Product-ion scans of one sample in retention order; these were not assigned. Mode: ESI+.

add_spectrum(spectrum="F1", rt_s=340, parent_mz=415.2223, masses=[105.067,107.086,115.057,117.069,119.085,119.114,120.090,135.080,139.011,144.087,155.072,165.024,171.123,210.907,293.168,302.960,303.126,303.362,309.809,327.888,365.869,413.230], heights=[77,132,67,61,1000,74,143,231,56,59,58,66,60,60,67,76,70,58,61,97,84,59])

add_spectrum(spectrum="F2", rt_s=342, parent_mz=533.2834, masses=[123.080,137.061,185.039,187.110,191.026,191.101,203.057,225.050,231.079,237.181,242.926,245.089,246.072,277.153,289.107,349.234,365.192,379.217,388.359,433.249,473.274,507.867], heights=[1000,676,888,831,704,690,747,620,902,761,648,662,606,704,747,662,606,634,662,930,747,944])

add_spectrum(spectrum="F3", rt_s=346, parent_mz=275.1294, masses=[97.029,98.978,105.071,107.085,112.990,131.002,131.088,133.005,141.029,143.000,147.031,149.013,156.035,156.981,158.931,158.995,179.025,185.052,191.026,193.001,214.917,219.023], heights=[344,302,506,272,251,1000,219,201,213,320,719,608,395,222,225,455,207,210,488,225,314,266])

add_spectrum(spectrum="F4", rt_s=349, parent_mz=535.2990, masses=[104.107,105.108,152.069,194.086,195.102,255.084,277.143,278.131,304.076,305.132,307.124,317.144,362.156,375.787,388.787,404.241,420.299,444.342,444.858,447.275,533.270,535.294], heights=[223,143,146,190,138,165,146,141,174,132,149,162,143,138,146,151,154,185,160,135,176,1000])

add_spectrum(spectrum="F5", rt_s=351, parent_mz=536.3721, masses=[104.107,105.107,132.103,140.083,167.049,209.073,245.151,252.149,262.260,281.136,283.252,291.171,319.096,323.157,323.251,359.879,377.827,403.245,438.176,474.140,518.288,534.276], heights=[1000,258,785,284,274,300,242,247,284,247,232,400,279,274,347,269,284,274,369,263,274,379])

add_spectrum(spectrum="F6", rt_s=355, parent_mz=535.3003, masses=[104.108,105.112,107.967,132.104,176.153,207.112,221.112,235.129,250.264,260.883,310.131,319.197,339.092,367.959,411.710,449.287,471.709,476.159,478.263,490.932,533.289,533.350], heights=[1000,132,144,552,114,153,160,123,123,155,158,132,130,153,179,128,135,116,130,116,148,169])

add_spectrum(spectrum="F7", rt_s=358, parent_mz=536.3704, masses=[104.109,107.969,121.064,132.103,176.121,185.137,194.936,225.113,236.107,251.124,259.205,275.146,281.180,292.174,304.049,334.170,337.102,339.213,408.720,417.261,424.250,473.803], heights=[1000,214,193,196,183,179,217,165,165,214,183,259,159,190,172,190,179,241,162,155,165,183])

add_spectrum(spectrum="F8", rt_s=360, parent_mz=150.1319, masses=[107.071,120.082,134.097,135.105,136.107], heights=[67,132,537,1000,142])

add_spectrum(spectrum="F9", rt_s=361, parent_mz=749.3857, masses=[107.965,136.010,139.077,234.117,307.117,383.188,423.205,475.229,480.838,497.186,502.825,510.300,533.228,533.293,536.155,559.848,562.833,572.944,586.774,592.888,608.835,747.380], heights=[807,677,709,532,838,677,500,661,613,709,871,597,774,790,645,709,645,1000,887,629,516,532])

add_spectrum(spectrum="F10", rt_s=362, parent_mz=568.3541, masses=[110.005,131.081,184.074,185.078,193.084,197.111,227.181,236.159,264.952,288.921,330.925,347.848,396.251,419.043,421.773,438.918,446.863,451.215,473.249,481.279,492.167,565.338], heights=[95,90,1000,117,134,101,121,99,95,95,152,121,95,110,137,130,119,134,104,145,99,108])

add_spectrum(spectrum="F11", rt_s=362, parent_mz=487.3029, masses=[97.029,107.965,121.099,128.087,187.113,189.032,204.116,206.929,328.378,333.203,346.783,347.228,351.144,352.181,356.088,359.211,370.880,391.944,395.360,402.319,428.173,455.308], heights=[942,898,753,812,681,623,739,623,826,753,623,797,928,898,970,623,623,928,1000,637,710,652])

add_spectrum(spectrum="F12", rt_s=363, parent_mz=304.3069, masses=[91.054,92.060,125.031,135.120,153.084,169.020,170.909,175.029,188.163,200.890,204.053,209.856,209.923,212.238,212.931,213.243,218.935,229.741,230.924,241.906,247.093,280.942], heights=[363,230,115,153,198,121,118,115,94,139,145,97,162,1000,142,236,198,97,162,201,97,121])

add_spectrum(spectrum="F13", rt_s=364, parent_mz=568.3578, masses=[104.107,163.118,174.103,184.074,186.074,197.081,202.935,207.141,229.092,255.110,255.173,263.086,292.855,336.933,337.218,355.052,373.087,419.218,498.834,507.324,550.328,551.336], heights=[328,80,98,1000,83,91,80,111,114,88,95,99,103,86,86,83,98,85,78,83,192,114])

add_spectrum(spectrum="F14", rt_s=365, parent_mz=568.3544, masses=[104.106,125.002,131.104,158.966,174.140,179.078,184.073,185.079,185.131,258.110,277.172,279.187,322.901,325.183,385.274,417.203,430.820,472.824,474.951,479.333,492.264,550.324], heights=[314,58,56,47,53,43,1000,52,49,79,44,46,65,46,47,42,44,53,48,43,54,122])

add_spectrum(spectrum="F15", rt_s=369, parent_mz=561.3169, masses=[104.106,178.107,235.108,263.196,267.117,310.085,318.865,333.159,340.908,359.268,386.897,388.375,393.202,394.851,403.865,405.258,425.274,426.112,433.220,448.800,449.238,503.360], heights=[590,718,910,705,628,628,615,641,667,705,693,795,705,744,1000,679,628,795,615,731,705,603])

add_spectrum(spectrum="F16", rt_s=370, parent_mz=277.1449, masses=[93.074,95.083,97.037,98.977,105.073,112.990,131.002,134.067,134.943,139.004,140.963,149.014,156.035,176.996,185.010,194.927,212.929,212.948,216.926,221.028,222.932,243.217], heights=[439,197,211,228,221,291,1000,197,232,194,221,619,253,194,221,194,218,197,235,225,201,204])

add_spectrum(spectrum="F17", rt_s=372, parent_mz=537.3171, masses=[111.041,123.047,177.159,208.110,239.107,276.941,279.058,292.238,293.908,308.185,334.992,345.036,363.251,375.081,389.273,395.352,396.829,398.869,404.806,406.268,412.199,420.176], heights=[572,883,922,598,857,857,792,689,623,636,623,974,922,610,598,598,676,727,1000,662,792,662])

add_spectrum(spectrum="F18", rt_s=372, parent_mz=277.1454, masses=[98.031,107.088,131.004,134.941,142.066,149.024,149.092,150.031,153.022,154.083,157.011,167.008,177.097,180.947,203.034,203.110,209.076,228.954,231.936,233.068,235.047,238.941], heights=[158,163,175,163,146,1000,192,141,206,194,155,163,144,149,155,161,149,166,177,144,166,194])

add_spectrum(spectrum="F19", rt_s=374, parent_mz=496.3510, masses=[104.107,105.112,109.066,125.000,137.038,166.061,181.030,184.074,185.078,197.075,203.113,239.245,258.122,265.137,271.067,282.151,284.141,313.269,373.234,384.213,478.321,496.347], heights=[433,71,78,125,66,60,64,1000,160,79,64,62,71,62,70,60,60,90,66,65,95,100])

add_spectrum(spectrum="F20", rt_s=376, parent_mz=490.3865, masses=[104.108,115.076,132.103,134.106,178.108,179.120,189.092,226.800,231.136,235.166,240.920,289.134,290.146,295.148,319.228,323.194,333.213,347.172,351.256,378.845,416.367,433.282], heights=[1000,149,793,118,366,161,130,118,132,178,240,111,135,111,120,130,135,103,130,127,151,144])

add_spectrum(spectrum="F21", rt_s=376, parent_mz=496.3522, masses=[104.107,149.096,165.100,181.089,183.095,184.073,205.126,234.114,267.120,295.243,322.258,335.958,344.988,353.183,364.363,372.861,376.837,389.218,403.849,405.298,478.329,479.337], heights=[278,92,113,137,96,1000,103,132,107,109,94,94,122,113,143,120,113,120,94,96,107,92])

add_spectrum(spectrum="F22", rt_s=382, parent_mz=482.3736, masses=[104.107,125.002,126.005,155.023,173.013,183.116,184.074,199.148,237.144,251.120,253.064,265.243,269.078,291.229,326.854,335.185,339.169,369.139,381.196,420.295,469.136,480.346], heights=[1000,132,99,95,128,97,319,105,101,105,156,109,97,111,103,93,95,93,117,99,117,93])

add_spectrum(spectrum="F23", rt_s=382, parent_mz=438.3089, masses=[140.026,145.042,151.076,155.011,160.986,164.079,177.089,208.110,266.284,284.297,291.226,292.174,296.873,322.905,328.122,329.388,334.912,335.255,357.889,421.185,436.183,436.241], heights=[241,214,221,228,172,179,169,207,1000,172,217,190,231,169,176,262,179,179,183,203,203,172])

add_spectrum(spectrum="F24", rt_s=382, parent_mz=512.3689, masses=[107.088,153.989,189.053,193.097,231.018,237.117,249.115,265.104,285.010,353.258,365.199,382.872,393.269,396.853,409.256,453.284,454.290,455.291,469.093,482.231,498.372,509.348], heights=[151,140,173,170,176,140,148,137,206,214,148,159,126,173,143,1000,431,126,137,132,135,148])

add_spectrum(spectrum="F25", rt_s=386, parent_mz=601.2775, masses=[107.967,135.120,226.953,231.043,261.076,263.199,292.855,311.064,325.022,341.938,360.438,392.402,394.272,406.172,429.183,433.258,449.323,457.293,504.826,508.055,543.368,598.338], heights=[835,627,687,657,701,701,671,761,657,671,925,642,746,612,716,657,716,746,865,1000,701,791])

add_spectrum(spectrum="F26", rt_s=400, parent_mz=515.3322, masses=[100.045,119.083,123.082,162.053,162.102,185.041,221.111,280.909,298.927,352.222,363.182,364.177,370.179,384.330,396.797,406.842,427.218,427.987,434.944,436.835,437.992,450.339], heights=[581,744,628,500,547,663,779,558,570,523,500,697,512,732,581,639,605,1000,523,547,547,523])

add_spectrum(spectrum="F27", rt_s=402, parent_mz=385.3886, masses=[95.084,101.071,123.115,156.894,181.068,207.095,226.010,233.226,251.054,255.129,279.900,299.186,317.177,324.327,325.329,326.333,356.884,367.375,383.286], heights=[58,104,85,75,70,75,78,83,58,69,64,102,74,1000,307,48,58,96,85])

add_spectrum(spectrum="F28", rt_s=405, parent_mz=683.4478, masses=[123.040,158.960,303.195,335.123,351.147,351.196,357.189,385.212,396.857,403.026,437.813,454.828,456.872,495.191,498.892,506.853,519.154,520.175,553.256,620.826,652.250,653.211], heights=[714,546,571,923,1000,767,727,676,611,598,740,533,533,689,740,636,546,611,702,533,689,571])

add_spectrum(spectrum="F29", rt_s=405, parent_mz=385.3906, masses=[137.096,143.977,175.153,177.091,183.057,183.143,204.927,214.127,241.071,244.905,255.119,264.877,274.865,278.194,297.206,305.904,317.378,321.762,324.325,325.324,339.110,370.869], heights=[144,85,103,91,103,105,93,83,128,116,83,132,128,91,89,122,91,85,1000,144,97,105])

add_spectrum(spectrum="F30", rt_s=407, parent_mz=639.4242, masses=[158.968,163.115,185.026,203.142,270.314,273.149,281.196,281.918,293.114,302.154,323.105,325.180,331.179,429.851,452.307,457.264,514.779,522.279,554.166,556.177,622.732,637.389], heights=[984,885,738,770,853,869,787,770,804,885,804,804,688,885,754,754,935,935,918,770,902,1000])

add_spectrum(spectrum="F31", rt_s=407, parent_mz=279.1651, masses=[121.024,125.093,130.045,133.913,149.023,150.031,165.910,219.930,223.057,235.139,248.946,263.135,272.948,277.193], heights=[143,52,152,146,1000,131,106,125,225,152,100,109,152,176])

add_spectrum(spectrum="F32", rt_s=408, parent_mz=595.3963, masses=[104.106,163.074,181.086,184.111,194.091,199.134,262.928,269.104,301.144,303.081,319.224,324.892,347.161,356.917,370.160,391.062,397.884,419.173,435.207,443.847,462.854,498.163], heights=[651,803,925,682,712,955,909,788,894,970,849,758,879,742,667,818,1000,834,697,803,970,697])

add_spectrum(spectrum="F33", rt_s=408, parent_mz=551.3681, masses=[232.976,248.980,251.126,254.938,267.113,270.314,292.899,307.228,311.119,325.193,337.196,371.885,372.864,377.316,405.927,422.860,435.260,439.347,447.245,451.510,462.807,489.305], heights=[631,738,784,677,707,846,692,754,707,616,831,784,662,1000,662,800,738,677,631,616,707,692])

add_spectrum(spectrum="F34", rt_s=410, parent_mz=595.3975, masses=[122.073,285.121,301.138,319.139,319.231,327.077,339.231,364.253,376.192,394.865,399.259,407.284,408.920,445.257,447.106,460.870,487.836,493.346,496.299,534.368,556.134,592.364], heights=[935,662,1000,571,584,662,636,519,688,467,532,454,636,545,532,714,649,636,597,441,441,558])

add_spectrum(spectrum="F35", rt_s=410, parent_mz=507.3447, masses=[95.088,161.133,198.962,212.894,220.946,235.129,250.165,271.313,301.133,302.157,313.166,326.911,333.246,349.170,350.875,352.215,386.972,399.855,423.217,461.293,485.781,505.379], heights=[931,741,810,914,1000,793,810,931,810,879,897,897,741,948,879,827,793,827,931,914,897,758])

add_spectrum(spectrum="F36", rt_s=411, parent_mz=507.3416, masses=[121.103,151.042,163.071,168.943,193.084,220.934,239.119,279.194,287.151,295.158,309.095,309.140,347.154,347.251,392.232,393.297,394.846,405.279,421.202,447.301,505.304,507.334], heights=[148,172,138,131,107,148,123,133,109,114,109,107,114,109,121,107,121,121,104,111,119,1000])

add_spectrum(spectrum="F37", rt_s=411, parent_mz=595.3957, masses=[181.086,219.069,251.083,270.308,294.168,301.144,311.190,353.861,359.940,375.205,410.843,437.256,447.010,480.245,483.246,491.845,533.252,533.790,535.368,582.252,592.351,593.325], heights=[747,540,586,747,506,483,609,483,678,540,793,529,632,609,586,644,609,564,1000,564,575,529])

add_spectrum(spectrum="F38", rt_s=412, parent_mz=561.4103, masses=[168.971,210.052,267.123,276.924,293.853,301.133,305.219,308.909,346.920,347.243,350.898,390.802,391.223,392.244,396.833,409.810,420.788,422.231,423.143,440.854,455.325,465.835], heights=[791,758,758,791,726,710,855,645,694,839,677,839,920,662,823,645,758,855,758,1000,645,920])

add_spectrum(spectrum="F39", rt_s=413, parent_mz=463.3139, masses=[158.965,199.096,207.181,209.030,217.102,233.110,250.115,255.126,263.199,321.108,336.856,337.103,337.169,365.154,373.826,385.271,403.210,405.292,419.182,437.156,442.151,447.157], heights=[385,625,567,442,471,529,491,481,471,510,539,452,1000,558,442,510,606,413,423,442,577,423])

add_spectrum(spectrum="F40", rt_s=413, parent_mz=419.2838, masses=[137.019,169.046,187.151,189.056,192.180,213.045,234.900,235.917,268.165,271.119,286.888,300.857,308.258,317.247,321.208,357.219,359.257,364.139,372.888,384.318,390.869,416.123], heights=[620,557,734,696,683,632,696,709,632,696,671,632,582,696,1000,734,898,746,759,746,557,557])

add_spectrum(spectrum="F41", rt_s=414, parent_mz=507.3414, masses=[107.967,147.043,156.075,178.107,211.092,220.934,281.036,293.045,304.889,315.226,331.262,332.269,349.426,370.872,391.136,393.881,429.293,487.269,487.344,504.356,505.304,505.335], heights=[640,506,506,427,438,1000,652,539,595,506,528,730,483,449,460,640,561,551,573,528,573,506])

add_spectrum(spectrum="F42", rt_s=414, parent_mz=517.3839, masses=[104.109,105.110,115.036,123.124,123.940,153.049,158.967,201.127,249.175,275.158,298.900,301.178,303.154,303.192,316.103,322.876,326.868,356.865,404.873,447.847,460.336,512.163], heights=[882,647,780,691,691,882,794,691,809,794,706,838,662,736,882,838,971,706,1000,691,809,721])

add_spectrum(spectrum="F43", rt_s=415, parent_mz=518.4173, masses=[104.108,104.125,132.105,133.106,205.163,249.106,266.912,293.056,294.304,335.885,344.681,348.271,349.177,363.433,389.167,402.830,435.879,439.819,459.321,461.221,473.959,511.078], heights=[1000,437,391,417,364,358,311,344,424,305,351,391,305,384,338,331,331,305,338,311,305,397])

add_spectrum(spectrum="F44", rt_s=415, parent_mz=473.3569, masses=[126.099,135.009,175.034,181.089,186.137,221.120,223.125,257.107,265.104,269.127,297.062,307.152,320.901,323.871,329.175,332.977,337.200,354.875,370.168,371.290,387.316,391.212], heights=[757,716,825,825,743,851,635,1000,919,608,757,730,703,649,621,703,825,581,690,676,621,608])

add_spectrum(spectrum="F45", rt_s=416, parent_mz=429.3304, masses=[109.106,215.107,215.925,226.963,228.130,242.919,257.081,266.906,283.882,294.898,308.835,311.296,312.308,313.751,335.073,351.872,352.869,359.272,381.441,384.842,389.172,427.284], heights=[259,233,331,207,228,238,295,249,373,321,171,1000,238,192,347,166,192,181,290,244,202,280])

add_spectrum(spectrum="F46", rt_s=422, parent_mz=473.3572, masses=[107.963,123.043,139.042,155.068,180.995,200.062,223.060,240.923,255.123,276.905,300.133,332.858,345.129,352.892,359.246,387.160,388.167,403.318,433.233,435.244,446.258,457.268], heights=[542,1000,722,583,556,750,834,542,611,514,681,806,570,820,611,667,750,514,764,750,542,583])

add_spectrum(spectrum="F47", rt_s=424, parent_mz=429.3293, masses=[123.082,158.962,176.150,177.094,222.122,222.902,226.956,255.160,285.961,296.328,302.859,311.292,333.867,334.846,358.163,368.905,372.173,387.281,389.226,392.427,410.437,413.270], heights=[458,466,483,373,602,356,424,483,458,432,348,1000,432,458,432,475,509,568,500,398,475,407])

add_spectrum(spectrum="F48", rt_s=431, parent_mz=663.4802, masses=[107.969,175.055,175.113,226.956,279.241,300.920,304.052,304.903,308.168,319.189,333.170,335.153,351.174,354.209,377.993,385.173,388.838,412.825,436.881,444.833,451.168,629.110], heights=[494,541,541,482,694,423,459,518,541,412,447,647,612,459,494,1000,459,600,682,612,565,659])

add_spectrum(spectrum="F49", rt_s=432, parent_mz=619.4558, masses=[192.918,208.101,221.115,262.931,329.233,332.226,344.253,369.188,369.839,371.160,371.199,379.864,391.227,420.323,422.039,434.240,479.721,486.787,489.130,578.191,579.263,617.325], heights=[731,761,686,866,537,731,612,627,985,627,701,896,597,537,866,1000,671,612,836,671,761,597])

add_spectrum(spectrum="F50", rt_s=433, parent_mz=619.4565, masses=[202.176,205.092,235.129,237.108,262.915,290.218,293.178,300.913,319.157,319.232,323.148,354.160,356.907,375.205,442.845,453.238,467.030,519.395,563.457,576.302,608.172,617.370], heights=[986,696,580,580,638,623,739,971,652,739,580,623,667,681,609,710,855,1000,623,652,811,638])

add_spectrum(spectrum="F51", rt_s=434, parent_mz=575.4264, masses=[122.036,135.002,144.080,173.083,196.104,234.084,250.181,288.921,317.219,318.219,344.870,385.165,386.851,388.897,392.843,415.859,416.752,445.253,462.799,517.251,519.240,533.196], heights=[635,905,888,714,873,873,873,651,666,666,809,794,603,698,698,635,587,873,730,1000,730,651])

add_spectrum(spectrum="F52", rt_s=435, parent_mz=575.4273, masses=[193.048,223.090,235.132,240.154,277.130,281.176,291.124,307.166,329.186,342.881,361.270,363.904,391.307,403.334,412.825,421.299,434.252,488.857,519.382,564.605,573.278,573.406], heights=[515,485,1000,624,376,574,416,376,574,465,446,426,545,723,376,446,406,554,663,426,396,376])

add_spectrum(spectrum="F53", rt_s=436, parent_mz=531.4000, masses=[111.079,123.042,194.930,267.121,307.149,321.212,325.137,326.898,331.201,331.263,344.859,347.255,351.133,357.257,359.140,360.258,376.880,404.230,405.235,416.294,449.172,457.328], heights=[803,1000,718,817,592,620,690,761,634,718,564,761,620,606,690,634,606,648,662,775,620,676])

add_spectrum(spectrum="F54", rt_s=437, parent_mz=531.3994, masses=[135.055,158.960,170.039,235.136,259.054,274.931,293.169,324.904,327.225,334.873,342.255,357.148,365.862,370.835,413.295,443.358,471.307,475.330,482.389,483.163,503.321,526.399], heights=[744,1000,616,641,795,526,680,590,641,654,782,667,654,552,526,731,616,577,718,552,757,628])

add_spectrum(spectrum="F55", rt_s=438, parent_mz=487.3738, masses=[99.047,107.963,200.961,216.933,225.080,266.104,280.926,295.148,304.164,313.213,338.828,339.184,341.177,347.655,370.885,372.871,377.800,379.179,405.812,437.182,449.872,483.881], heights=[686,800,500,729,657,743,600,786,429,486,743,500,686,843,414,1000,657,600,629,714,572,386])

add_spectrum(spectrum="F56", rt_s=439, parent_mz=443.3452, masses=[113.106,123.120,151.106,185.015,193.084,254.935,269.190,297.903,301.139,309.157,312.874,315.115,329.204,330.118,331.106,331.229,344.847,357.279,379.833,389.305,397.809,441.222], heights=[816,785,769,693,723,1000,816,954,723,754,970,939,877,1000,862,831,831,800,785,723,723,831])

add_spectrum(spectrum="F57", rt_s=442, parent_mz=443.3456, masses=[105.883,131.081,184.217,241.161,261.124,293.178,295.011,310.898,314.883,317.208,329.100,332.284,332.309,372.845,385.177,395.241,400.385,441.339], heights=[1000,772,947,456,965,702,649,737,649,333,772,509,333,632,632,737,649,719])

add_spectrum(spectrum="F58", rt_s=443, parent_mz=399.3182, masses=[107.969,135.002,141.048,153.049,165.164,171.006,189.012,198.999,211.098,213.048,237.062,241.928,253.146,281.099,284.906,287.126,293.185,301.113,309.140,352.170,368.863,396.829], heights=[838,794,838,633,574,691,750,736,603,750,603,677,1000,574,794,765,588,662,647,633,647,721])

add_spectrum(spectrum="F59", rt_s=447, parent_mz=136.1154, masses=[101.946,105.057,106.065,117.066,118.067,120.082,121.089,122.095,132.077,134.101], heights=[186,139,267,171,145,756,1000,177,101,287])

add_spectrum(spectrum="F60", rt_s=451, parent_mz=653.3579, masses=[123.936,161.093,166.056,187.149,233.132,253.137,307.152,337.208,368.876,395.234,401.219,409.183,502.267,533.229,555.328,562.269,575.318,576.311,592.367,593.328,635.336,636.355], heights=[205,228,220,201,232,232,217,209,217,201,201,217,405,220,209,236,1000,421,244,358,244,299])

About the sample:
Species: Acropora yongei
MS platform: maXis
Extract: 70% methanol
Material: coral tissue extract
Method: C18 UPLC, positive ESI, maXis Q-TOF
Title: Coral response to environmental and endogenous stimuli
